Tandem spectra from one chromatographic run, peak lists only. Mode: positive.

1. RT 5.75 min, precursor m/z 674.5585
256.2603 / 8, 476.4788 / 5, 494.4899 / 83, 512.5046 / 100, 533.4689 / 6, 674.5558 / 57

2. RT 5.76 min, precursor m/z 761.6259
184.0734 / 22, 576.5060 / 6, 703.5739 / 100

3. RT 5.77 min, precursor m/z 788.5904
184.0724 / 14, 730.5385 / 100, 788.5876 / 31

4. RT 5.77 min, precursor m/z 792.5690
184.0725 / 27, 339.2890 / 100, 603.5318 / 4, 739.5246 / 5, 757.5373 / 10, 775.5494 / 28

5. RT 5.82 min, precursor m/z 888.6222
184.0721 / 10, 339.2830 / 4, 627.5347 / 13, 628.5371 / 81, 757.5674 / 3, 830.5705 / 100

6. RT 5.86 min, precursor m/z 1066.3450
184.0766 / 21, 703.5751 / 100, 704.5602 / 22, 704.5903 / 22, 707.5419 / 19, 725.5456 / 9, 725.5664 / 17, 726.5621 / 33, 756.5389 / 11, 1066.3562 / 3

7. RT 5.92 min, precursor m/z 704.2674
184.0734 / 100, 185.0746 / 12

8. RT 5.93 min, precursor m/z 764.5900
184.0725 / 15, 623.5005 / 12, 706.5380 / 100, 764.5848 / 30

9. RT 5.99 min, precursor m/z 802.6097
184.0725 / 14, 744.5540 / 100

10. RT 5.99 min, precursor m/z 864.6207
184.0729 / 10, 733.5574 / 7, 806.5686 / 100, 864.6202 / 32

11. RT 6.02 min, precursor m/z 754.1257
146.9796 / 8, 478.3235 / 4, 549.4921 / 29, 571.4725 / 72, 695.4600 / 100, 733.5442 / 7, 752.1406 / 7

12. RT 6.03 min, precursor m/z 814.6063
184.0728 / 11, 627.5439 / 4, 628.5380 / 9, 629.5445 / 24, 673.5142 / 4, 756.5543 / 100

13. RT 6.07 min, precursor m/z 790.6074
184.0731 / 13, 732.5543 / 100, 790.6065 / 22

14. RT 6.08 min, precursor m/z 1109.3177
184.0715 / 8, 571.4701 / 7, 695.4631 / 7, 732.5546 / 82, 733.5637 / 6, 754.5348 / 100, 755.5455 / 7, 1109.3074 / 47

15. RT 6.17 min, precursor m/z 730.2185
184.0730 / 100, 589.4838 / 4, 589.5056 / 24

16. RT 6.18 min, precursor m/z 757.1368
146.9828 / 3, 184.0725 / 100, 185.0787 / 6, 571.4774 / 7, 572.4763 / 5, 597.4852 / 10, 598.4890 / 9, 695.4637 / 6, 696.4659 / 11, 721.4684 / 7, 732.5508 / 39, 733.5643 / 41, 754.5367 / 58, 755.5088 / 7, 755.5475 / 33

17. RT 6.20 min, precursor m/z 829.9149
184.0730 / 100, 185.0744 / 9, 621.4944 / 6, 629.5386 / 15, 629.5628 / 23, 746.5297 / 3, 746.5595 / 18, 746.5865 / 14, 759.5838 / 16, 771.5585 / 4, 771.5819 / 40, 771.6119 / 3, 782.5597 / 61, 804.5618 / 11, 808.6104 / 4, 811.5872 / 52, 811.6198 / 24, 812.5682 / 15

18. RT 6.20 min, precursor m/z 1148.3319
184.0727 / 6, 720.5608 / 4, 755.5499 / 3, 758.5680 / 65, 759.5705 / 6, 759.6000 / 3, 780.5530 / 100, 781.5571 / 9, 782.5815 / 10, 783.5833 / 7, 804.5571 / 7, 805.5526 / 3, 1148.3356 / 41

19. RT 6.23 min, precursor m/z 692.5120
184.0739 / 6, 549.4888 / 8, 550.4911 / 13, 551.4935 / 83, 692.5157 / 100

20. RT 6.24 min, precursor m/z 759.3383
86.0978 / 3, 125.0002 / 8, 184.0732 / 100, 185.0759 / 36, 757.1501 / 10

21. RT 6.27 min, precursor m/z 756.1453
124.9956 / 4, 184.0746 / 100, 571.4585 / 5, 572.4727 / 10, 575.4874 / 9, 614.5204 / 8, 627.5334 / 4, 732.5334 / 5, 732.5533 / 9, 734.5698 / 3, 735.5590 / 5, 735.5896 / 7, 746.5939 / 10, 747.5699 / 11, 747.5979 / 4, 748.5710 / 6, 753.5977 / 6, 754.5339 / 8, 754.5867 / 4

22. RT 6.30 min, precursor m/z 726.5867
250.2453 / 5, 262.2548 / 20, 264.2683 / 14, 516.5016 / 4, 528.5389 / 4, 530.5168 / 3, 546.5205 / 40, 564.5405 / 9, 585.4838 / 8, 585.5087 / 4, 708.5803 / 100

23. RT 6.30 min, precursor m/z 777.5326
184.0712 / 40, 476.3177 / 15, 478.3176 / 11, 504.3495 / 15, 591.5299 / 6, 592.5323 / 100, 636.5068 / 55, 649.4283 / 9, 711.5076 / 13, 746.5618 / 5, 746.6158 / 5, 758.5706 / 18, 769.5706 / 14, 770.5713 / 19

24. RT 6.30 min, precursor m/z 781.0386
146.9780 / 10, 184.0735 / 18, 575.5012 / 16, 597.4816 / 100, 598.4953 / 5, 637.5043 / 5, 721.4796 / 82, 722.4679 / 14, 722.4998 / 3, 758.5652 / 16, 759.5539 / 10, 759.5787 / 14, 760.5613 / 11, 760.5719 / 4, 779.0475 / 14, 781.0360 / 21

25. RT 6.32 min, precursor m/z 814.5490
629.5496 / 75, 673.5200 / 30, 814.5530 / 100

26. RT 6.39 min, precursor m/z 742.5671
313.2749 / 3, 314.2759 / 4, 599.4995 / 10, 600.5045 / 15, 601.5122 / 100

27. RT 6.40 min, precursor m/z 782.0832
184.0721 / 100, 598.4814 / 17, 640.5266 / 4, 722.4623 / 4, 722.5090 / 4, 760.5576 / 4, 772.5621 / 5, 772.6053 / 9

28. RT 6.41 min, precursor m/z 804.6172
184.0736 / 13, 649.5167 / 5, 746.5693 / 100, 804.6091 / 76

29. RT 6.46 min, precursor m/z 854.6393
184.0715 / 8, 625.5232 / 9, 626.5229 / 34, 766.5338 / 7, 767.5410 / 43, 796.5846 / 100, 854.6360 / 70

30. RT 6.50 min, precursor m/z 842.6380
184.0733 / 10, 784.5832 / 100, 842.6335 / 28

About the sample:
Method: positive mode QTOF
Run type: pooled QC
Data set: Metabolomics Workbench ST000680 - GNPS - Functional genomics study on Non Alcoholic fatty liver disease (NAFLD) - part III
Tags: Metabolomics Workbench, ST000680, MS analysis
